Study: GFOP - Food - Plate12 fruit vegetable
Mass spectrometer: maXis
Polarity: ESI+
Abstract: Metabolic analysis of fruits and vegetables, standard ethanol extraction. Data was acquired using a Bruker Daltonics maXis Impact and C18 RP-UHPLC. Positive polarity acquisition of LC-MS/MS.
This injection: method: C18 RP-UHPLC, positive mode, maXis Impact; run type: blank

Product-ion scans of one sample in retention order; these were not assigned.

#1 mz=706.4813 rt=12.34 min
MZ | RA
----- | -----
380.2459 | 2
438.2992 | 2
690.4689 | 2
706.4841 | 100

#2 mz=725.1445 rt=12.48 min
MZ | RA
----- | -----
148.9983 | 20
597.4869 | 11
598.4917 | 8
599.4976 | 8
685.4435 | 17
686.4408 | 6
706.1519 | 10
706.5042 | 8
709.4812 | 8
709.8117 | 9
723.5009 | 14
723.6046 | 6
725.1477 | 100

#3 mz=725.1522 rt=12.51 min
MZ | RA
----- | -----
148.9983 | 31
467.2548 | 4
575.5082 | 5
597.4870 | 8
685.4355 | 15
686.4396 | 6
704.9911 | 4
706.1412 | 6
706.4850 | 15
709.4491 | 5
709.4911 | 5
709.8212 | 5
723.4972 | 17
723.6196 | 4
725.1471 | 100

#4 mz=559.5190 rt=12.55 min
MZ | RA
----- | -----
559.3912 | 8
559.5188 | 100

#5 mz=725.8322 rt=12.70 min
MZ | RA
----- | -----
148.9982 | 13
167.0063 | 5
576.5141 | 5
597.4910 | 7
598.4954 | 4
599.5068 | 4
685.4423 | 14
686.4468 | 9
723.4885 | 15
725.8290 | 100

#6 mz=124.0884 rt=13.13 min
MZ | RA
----- | -----
83.0614 | 24
106.0655 | 4
107.0632 | 9
122.0951 | 8
124.0887 | 100

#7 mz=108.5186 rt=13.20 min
MZ | RA
----- | -----
57.9396 | 57
88.0066 | 36
90.9484 | 17
96.0135 | 18
97.0106 | 100
99.9499 | 27
101.9501 | 19
102.9571 | 23
106.0145 | 41

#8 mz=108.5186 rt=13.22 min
MZ | RA
----- | -----
57.9387 | 100
72.9396 | 37
74.9377 | 24
87.0021 | 29
90.9493 | 24
92.9485 | 25
97.0104 | 66
99.9496 | 80
101.9481 | 34
102.9573 | 32
106.0154 | 66
